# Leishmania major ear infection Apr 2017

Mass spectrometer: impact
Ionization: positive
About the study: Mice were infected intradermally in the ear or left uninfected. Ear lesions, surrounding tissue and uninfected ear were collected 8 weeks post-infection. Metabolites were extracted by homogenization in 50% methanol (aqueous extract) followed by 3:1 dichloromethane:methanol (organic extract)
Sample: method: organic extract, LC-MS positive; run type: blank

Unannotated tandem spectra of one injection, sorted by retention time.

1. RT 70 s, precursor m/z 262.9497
m/z,intensité
131.005,0.153
133.984,0.279
180.922,0.209
198.932,0.251
216.934,0.326
223.170,0.186
225.893,0.163
226.922,0.140
234.955,1.000
244.723,0.149
244.937,0.558
245.899,0.209
252.964,0.265
262.950,0.274

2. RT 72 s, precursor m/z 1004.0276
m/z,intensité
84.088,1.000
84.920,0.071
84.967,0.323
85.091,0.071
86.106,0.279
106.974,0.057
708.967,0.074
744.493,0.057
824.626,0.063
833.064,0.059
849.602,0.053
922.038,0.061
943.990,0.420
944.995,0.065

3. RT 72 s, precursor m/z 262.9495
m/z,intensité
84.969,0.193
93.075,0.098
146.069,0.085
198.961,0.091
199.067,0.105
201.022,0.088
227.887,0.137
234.953,1.000
235.950,0.157
236.951,0.141
238.919,0.088
239.911,0.108
244.940,0.366
252.964,0.212

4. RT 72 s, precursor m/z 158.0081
m/z,intensité
79.004,0.138
97.012,0.107
104.004,0.109
106.968,0.041
115.973,0.048
124.981,0.231
125.007,0.050
133.985,0.465
134.947,0.063
134.986,0.064
135.981,0.045
142.990,1.000
143.989,0.091
152.958,0.079

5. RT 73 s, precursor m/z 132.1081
m/z,intensité
74.982,0.047
79.004,0.045
84.967,1.000
86.104,0.184
86.992,0.042
95.000,0.099
95.022,0.045
99.010,0.077
102.977,0.156
104.003,0.174
108.968,0.038
120.973,0.054
123.016,0.050
128.948,0.047

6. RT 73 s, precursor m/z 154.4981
m/z,intensité
84.968,0.050
99.018,0.040
104.002,0.186
113.009,0.175
115.008,0.070
124.981,0.124
133.985,0.458
134.077,0.047
134.947,0.056
135.951,0.043
136.007,0.122
142.990,1.000
151.991,0.067
152.958,0.135

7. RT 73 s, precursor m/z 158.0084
m/z,intensité
78.990,0.047
79.004,0.118
97.015,0.196
104.003,0.137
106.971,0.108
106.998,0.075
115.975,0.101
124.981,0.150
125.009,0.063
133.986,0.527
134.988,0.046
142.990,1.000
143.989,0.083
151.996,0.042

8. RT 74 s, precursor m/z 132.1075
m/z,intensité
84.968,1.000
85.993,0.066
86.102,0.118
94.997,0.108
97.018,0.062
98.011,0.050
102.976,0.128
104.003,0.164
105.998,0.064
106.973,0.082
116.943,0.052
117.064,0.060
120.987,0.138
123.010,0.064

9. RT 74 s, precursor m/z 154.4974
m/z,intensité
78.993,0.121
97.012,0.166
104.003,0.474
108.086,0.044
109.000,0.044
116.937,0.045
124.980,0.110
133.984,0.479
134.952,0.073
135.003,0.093
136.944,0.114
142.989,1.000
143.988,0.047
146.977,0.045

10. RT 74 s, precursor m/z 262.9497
m/z,intensité
133.985,0.116
134.984,0.166
135.985,0.130
138.999,0.130
142.992,0.127
145.005,0.116
192.948,0.127
216.954,0.260
234.955,1.000
235.958,0.130
244.938,0.412
245.905,0.113
246.905,0.109
252.965,0.334

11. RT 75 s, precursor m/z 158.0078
m/z,intensité
79.005,0.079
97.014,0.107
104.003,0.094
106.970,0.056
106.997,0.044
115.975,0.088
124.980,0.097
125.007,0.054
133.985,0.643
134.948,0.055
142.990,1.000
143.991,0.090
144.987,0.039
152.958,0.080

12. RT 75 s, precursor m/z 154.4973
m/z,intensité
79.005,0.059
86.068,0.077
95.019,0.089
96.078,0.075
104.002,0.143
120.963,0.109
124.980,0.209
131.970,0.086
133.986,0.655
134.150,0.061
134.949,0.123
141.057,0.070
142.989,1.000
152.956,0.207

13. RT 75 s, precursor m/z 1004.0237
m/z,intensité
84.088,1.000
84.966,0.160
85.090,0.068
86.104,0.129
248.923,0.077
674.190,0.058
687.820,0.062
779.978,0.068
817.891,0.064
918.541,0.075
922.015,0.108
923.011,0.089
944.001,0.517
945.006,0.122

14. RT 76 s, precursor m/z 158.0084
m/z,intensité
79.004,0.054
94.999,0.056
97.013,0.101
104.002,0.065
106.969,0.057
107.000,0.055
115.974,0.049
116.981,0.044
124.980,0.166
133.985,0.399
134.986,0.083
142.990,1.000
143.990,0.048
152.956,0.068

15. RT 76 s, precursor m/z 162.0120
m/z,intensité
78.991,0.069
84.967,0.381
88.961,0.051
97.001,0.111
104.002,0.137
113.008,0.058
118.948,0.079
124.980,0.144
125.969,0.051
133.983,0.184
142.991,1.000
143.990,0.088
152.957,0.120
154.098,0.056

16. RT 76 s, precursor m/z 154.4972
m/z,intensité
76.983,0.069
78.992,0.089
94.997,0.154
97.004,0.063
104.005,0.189
115.977,0.115
122.004,0.065
124.982,0.143
125.986,0.069
133.985,0.579
135.002,0.076
142.989,1.000
151.994,0.119
152.958,0.080

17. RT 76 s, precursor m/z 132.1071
m/z,intensité
79.060,0.057
84.967,1.000
86.104,0.140
86.973,0.047
90.998,0.106
95.002,0.059
96.993,0.041
102.975,0.122
103.066,0.054
104.003,0.317
106.033,0.059
113.970,0.039
120.988,0.072
124.980,0.039

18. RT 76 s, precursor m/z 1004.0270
m/z,intensité
84.089,1.000
84.965,0.092
85.093,0.061
86.099,0.156
87.101,0.050
102.975,0.067
586.078,0.054
781.611,0.050
805.750,0.052
841.603,0.054
922.019,0.094
943.992,0.336
944.955,0.052
944.999,0.134

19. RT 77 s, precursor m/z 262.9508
m/z,intensité
84.966,0.167
108.965,0.115
170.960,0.128
173.977,0.185
179.027,0.141
188.981,0.119
212.937,0.145
214.924,0.119
216.943,0.141
220.911,0.159
234.954,1.000
236.948,0.145
244.937,0.507
252.966,0.485

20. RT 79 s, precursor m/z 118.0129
m/z,intensité
76.988,0.044
85.996,0.055
91.062,0.044
94.998,0.290
97.000,0.053
104.001,1.000
105.000,0.063
113.007,0.178
115.010,0.089

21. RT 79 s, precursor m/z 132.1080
m/z,intensité
84.967,1.000
85.994,0.085
86.103,0.224
94.997,0.078
102.979,0.394
104.002,0.469
105.013,0.088
107.877,0.071
115.978,0.124
116.935,0.119
117.967,0.095
120.988,0.107
124.980,0.156
126.974,0.071

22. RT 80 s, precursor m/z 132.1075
m/z,intensité
84.967,1.000
85.969,0.058
85.990,0.060
86.104,0.186
86.999,0.058
90.952,0.053
90.983,0.053
100.951,0.064
102.975,0.208
103.998,0.164
108.945,0.073
115.975,0.106
120.982,0.055
124.981,0.142

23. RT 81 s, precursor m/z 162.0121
m/z,intensité
78.994,0.096
84.968,0.222
94.998,0.178
104.002,0.441
106.969,0.240
118.948,0.152
124.981,0.298
133.985,1.000
134.950,0.120
142.991,0.991
143.988,0.096
144.985,0.088
152.955,0.111
154.957,0.111

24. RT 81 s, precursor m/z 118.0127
m/z,intensité
78.992,0.064
85.991,0.042
90.954,0.042
94.997,0.109
97.001,0.106
97.036,0.047
103.904,0.035
104.002,1.000
105.002,0.059
107.984,0.054
113.006,0.106

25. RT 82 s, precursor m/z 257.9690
m/z,intensité
84.968,0.440
124.976,0.148
133.983,0.431
134.943,0.157
142.991,0.481
172.953,0.222
172.977,0.282
187.919,0.148
188.974,0.144
212.935,0.176
214.265,0.162
216.938,0.185
230.934,0.255
234.956,1.000

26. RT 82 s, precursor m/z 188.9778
m/z,intensité
84.941,0.076
84.967,1.000
102.979,0.240
108.963,0.098
113.970,0.073
118.950,0.116
119.093,0.073
128.976,0.124
136.945,0.087
140.975,0.080
141.963,0.193
148.116,0.098
166.991,0.076
186.935,0.091

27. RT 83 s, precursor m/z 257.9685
m/z,intensité
78.995,0.131
115.011,0.173
124.984,0.375
133.984,1.000
142.991,0.201
151.041,0.124
179.977,0.131
181.994,0.113
184.974,0.134
234.957,0.445
238.957,0.124
248.945,0.318
252.955,0.293
254.961,0.120

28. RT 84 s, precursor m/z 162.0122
m/z,intensité
84.966,0.273
94.999,0.082
96.997,0.126
97.965,0.087
98.981,0.107
102.977,0.098
104.004,0.432
105.961,0.107
115.012,0.076
116.978,0.164
124.982,0.079
133.985,1.000
142.989,0.705
152.958,0.098

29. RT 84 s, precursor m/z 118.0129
m/z,intensité
76.988,0.177
78.991,0.068
85.993,0.045
94.997,0.329
97.001,0.112
104.002,1.000
104.941,0.035
105.004,0.103
113.006,0.084

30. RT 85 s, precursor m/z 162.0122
m/z,intensité
79.991,0.072
97.000,0.196
98.999,0.070
102.977,0.126
103.999,0.085
115.017,0.078
115.972,0.113
124.979,0.134
133.985,0.357
134.930,0.078
142.938,0.068
142.991,1.000
146.084,0.070
150.068,0.068

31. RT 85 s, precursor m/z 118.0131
m/z,intensité
76.986,0.180
78.993,0.035
81.984,0.070
85.990,0.090
94.999,0.280
95.996,0.040
97.001,0.197
101.949,0.048
104.003,1.000
105.003,0.074
113.007,0.283
115.012,0.044

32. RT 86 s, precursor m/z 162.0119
m/z,intensité
84.966,0.179
97.002,0.120
104.001,0.226
124.980,0.087
132.004,0.106
133.987,0.888
134.144,0.115
134.950,0.115
134.979,0.131
142.991,1.000
143.189,0.089
152.959,0.103
154.960,0.084
156.967,0.098

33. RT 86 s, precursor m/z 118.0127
m/z,intensité
76.985,0.054
77.014,0.049
78.989,0.112
81.984,0.033
85.993,0.049
94.946,0.053
94.999,0.162
95.080,0.048
97.003,0.287
102.037,0.035
104.002,1.000
106.995,0.045
113.008,0.068
115.011,0.051

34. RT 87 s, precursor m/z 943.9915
m/z,intensité
112.055,0.090
132.999,0.074
432.741,0.063
618.074,0.101
665.656,0.101
668.136,0.060
718.996,0.060
719.836,0.066
720.657,0.066
741.705,0.104
785.656,0.066
848.209,0.090
868.528,0.090
943.993,1.000

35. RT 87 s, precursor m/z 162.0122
m/z,intensité
84.968,0.107
90.954,0.143
94.996,0.052
104.003,0.213
115.974,0.055
120.988,0.080
124.981,0.281
132.014,0.050
133.985,0.491
134.949,0.057
142.991,1.000
151.998,0.055
152.954,0.065
155.978,0.055

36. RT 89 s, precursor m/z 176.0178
m/z,intensité
84.966,1.000
88.960,0.196
90.953,0.221
102.977,0.190
106.980,0.137
106.999,0.176
125.007,0.258
134.999,0.258
138.953,0.232
152.957,0.490
156.967,0.614
158.006,0.151
170.962,0.176
172.976,0.171

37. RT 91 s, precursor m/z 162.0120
m/z,intensité
78.991,0.040
84.966,0.091
94.999,0.040
97.002,0.103
104.005,0.076
106.969,0.059
115.978,0.052
124.981,0.082
128.995,0.034
133.986,0.375
134.987,0.040
135.933,0.035
142.989,1.000
153.954,0.047

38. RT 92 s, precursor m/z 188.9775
m/z,intensité
84.966,1.000
88.958,0.103
96.999,0.101
97.976,0.153
102.961,0.148
102.979,0.180
113.968,0.093
120.984,0.106
121.970,0.238
125.989,0.108
131.988,0.119
133.959,0.098
136.954,0.132
170.972,0.090

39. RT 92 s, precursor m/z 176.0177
m/z,intensité
84.966,1.000
88.964,0.209
102.981,0.190
105.005,0.236
128.991,0.174
134.950,0.388
135.003,0.163
138.951,0.267
144.001,0.163
156.971,0.458
158.009,0.163
158.976,0.264
164.984,0.147
170.969,0.287

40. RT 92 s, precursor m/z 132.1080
m/z,intensité
79.053,0.112
84.966,1.000
86.103,0.102
86.972,0.043
90.956,0.072
102.980,0.042
104.004,0.043
107.010,0.050
115.976,0.134
120.029,0.037
120.985,0.063
123.016,0.050
124.983,0.053
125.967,0.037

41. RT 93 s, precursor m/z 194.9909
m/z,intensité
84.968,1.000
85.036,0.128
102.979,0.187
107.056,0.289
116.934,0.121
120.987,0.161
130.971,0.146
135.049,0.330
152.964,0.289
164.122,0.146
168.982,0.209
170.969,0.242
172.998,0.143
174.985,0.542

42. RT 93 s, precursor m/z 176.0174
m/z,intensité
78.992,0.114
84.966,1.000
88.960,0.116
96.943,0.085
106.999,0.188
125.008,0.111
130.010,0.094
133.957,0.099
134.951,0.111
135.981,0.133
138.961,0.162
144.986,0.159
156.967,0.367
172.997,0.159

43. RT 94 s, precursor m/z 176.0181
m/z,intensité
84.966,1.000
97.015,0.131
104.033,0.116
112.999,0.135
124.019,0.104
125.013,0.181
125.949,0.107
128.995,0.165
131.010,0.131
134.950,0.107
135.001,0.122
156.977,0.398
158.973,0.113
170.965,0.217

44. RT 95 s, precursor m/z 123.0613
m/z,intensité
77.045,0.072
78.006,0.170
78.041,0.330
80.058,0.572
81.061,0.258
84.965,0.108
97.009,0.227
97.896,0.222
102.976,0.124
107.042,0.134
123.060,1.000

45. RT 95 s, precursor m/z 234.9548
m/z,intensité
133.986,0.108
144.981,0.054
169.939,0.103
173.976,0.065
175.000,0.061
184.972,0.068
186.943,0.056
198.938,0.072
203.936,0.058
207.984,0.065
208.939,0.086
216.922,0.119
216.943,0.218
234.956,1.000

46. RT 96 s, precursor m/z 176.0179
m/z,intensité
79.000,0.248
84.968,0.793
88.958,0.145
97.015,0.368
101.001,0.248
120.985,0.227
125.008,0.384
135.005,0.264
138.957,1.000
152.960,0.748
156.966,0.897
158.006,0.297
158.977,0.335
170.968,0.248

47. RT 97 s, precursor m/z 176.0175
m/z,intensité
84.966,1.000
88.957,0.265
97.014,0.725
100.998,0.265
102.978,0.295
106.998,0.355
125.006,0.230
134.948,0.245
138.956,0.510
156.966,0.840
156.982,0.465
157.978,0.420
158.974,0.335
170.966,0.455

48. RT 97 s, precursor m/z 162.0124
m/z,intensité
84.969,0.105
85.994,0.068
97.003,0.158
98.994,0.064
104.003,0.287
105.999,0.062
110.983,0.057
116.939,0.061
131.979,0.061
132.003,0.055
133.986,1.000
142.991,0.592
152.950,0.136
154.966,0.068

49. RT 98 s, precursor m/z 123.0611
m/z,intensité
78.041,0.273
78.989,0.083
79.005,0.091
80.036,0.138
80.058,0.731
84.969,0.115
95.003,0.206
97.015,0.103
99.008,0.091
104.002,0.095
105.044,0.126
105.078,0.154
115.970,0.091
123.061,1.000

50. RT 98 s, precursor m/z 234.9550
m/z,intensité
84.968,0.053
131.020,0.055
133.986,0.055
152.980,0.053
161.964,0.066
164.959,0.050
168.926,0.061
179.072,0.050
184.954,0.053
198.926,0.131
203.938,0.135
213.927,0.065
216.944,0.183
234.956,1.000

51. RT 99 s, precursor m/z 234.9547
m/z,intensité
126.974,0.057
135.008,0.069
163.965,0.071
168.932,0.109
186.936,0.073
190.975,0.059
198.933,0.126
200.939,0.060
202.058,0.064
203.943,0.086
204.951,0.143
213.926,0.071
216.948,0.244
234.954,1.000

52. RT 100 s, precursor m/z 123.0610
m/z,intensité
80.058,0.715
81.049,0.177
83.959,0.161
84.021,0.246
88.031,0.277
94.993,0.238
96.049,0.146
97.007,0.400
104.003,0.692
105.073,0.131
106.034,0.200
106.971,0.123
115.971,0.169
123.060,1.000

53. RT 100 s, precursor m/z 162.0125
m/z,intensité
76.992,0.045
78.986,0.043
84.967,0.075
85.996,0.051
97.004,0.079
102.977,0.061
115.976,0.084
120.990,0.062
123.024,0.043
124.980,0.078
133.987,0.244
137.972,0.065
142.991,1.000
150.997,0.061

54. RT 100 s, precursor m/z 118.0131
m/z,intensité
76.985,0.139
78.997,0.110
85.990,0.103
90.951,0.078
94.997,0.675
97.003,0.271
103.982,0.078
104.004,1.000
113.007,0.296
115.011,0.064
116.008,0.078

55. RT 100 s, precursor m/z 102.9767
m/z,intensité
84.966,1.000
97.037,0.060

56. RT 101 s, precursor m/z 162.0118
m/z,intensité
84.967,0.173
88.962,0.089
97.001,0.140
100.943,0.071
104.002,0.344
106.975,0.125
113.006,0.110
124.979,0.222
133.984,0.594
134.993,0.107
142.990,1.000
146.998,0.105
151.994,0.089
152.959,0.077

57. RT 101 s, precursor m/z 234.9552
m/z,intensité
84.967,0.140
142.992,0.121
156.976,0.078
157.004,0.101
168.927,0.124
184.945,0.085
198.935,0.178
203.940,0.098
204.951,0.227
213.925,0.089
216.948,0.220
217.932,0.101
221.919,0.092
234.953,1.000

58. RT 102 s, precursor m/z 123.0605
m/z,intensité
78.983,0.148
80.057,1.000
81.006,0.118
84.968,0.130
95.001,0.207
97.000,0.219
97.015,0.177
97.966,0.148
104.000,0.237
105.077,0.290
106.970,0.183
106.982,0.142
115.973,0.266
123.062,0.829

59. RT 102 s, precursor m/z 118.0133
m/z,intensité
78.993,0.235
81.985,0.063
85.993,0.101
90.955,0.040
92.055,0.031
94.970,0.069
94.999,0.244
97.001,0.172
104.003,1.000
106.075,0.047
113.009,0.197
115.009,0.042

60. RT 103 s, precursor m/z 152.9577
m/z,intensité
81.042,0.094
88.963,0.195
89.002,0.121
97.014,0.723
104.002,0.129
107.001,0.133
110.983,0.172
112.896,0.102
115.022,0.094
116.940,0.328
127.047,0.109
134.947,0.648
147.006,0.133
152.957,1.000
